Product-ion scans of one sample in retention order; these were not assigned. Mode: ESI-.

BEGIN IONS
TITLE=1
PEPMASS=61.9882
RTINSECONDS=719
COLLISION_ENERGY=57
61.9882 999
END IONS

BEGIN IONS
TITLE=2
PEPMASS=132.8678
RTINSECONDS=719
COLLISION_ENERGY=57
132.8678 999
101.9604 19
END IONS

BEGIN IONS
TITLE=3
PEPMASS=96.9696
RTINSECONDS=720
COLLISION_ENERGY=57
78.9590 999
96.9696 113
END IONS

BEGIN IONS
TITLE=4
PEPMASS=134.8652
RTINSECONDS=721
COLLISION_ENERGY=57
134.8653 999
98.9509 15
51.0643 14
END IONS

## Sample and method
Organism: Homo sapiens; Rickettsia parkeri
Instrument: Thermo Q Exactive HF hybrid Orbitrap
Material: A549 cells
Time: 4 days
Strain: A549
Treatment: Rickettsia parkeri infection
This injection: genotype: Rickettsia parkeri & human
Study: Evolutionary genomics identifies host-directed therapeutics to treat intracellular bacterial infections
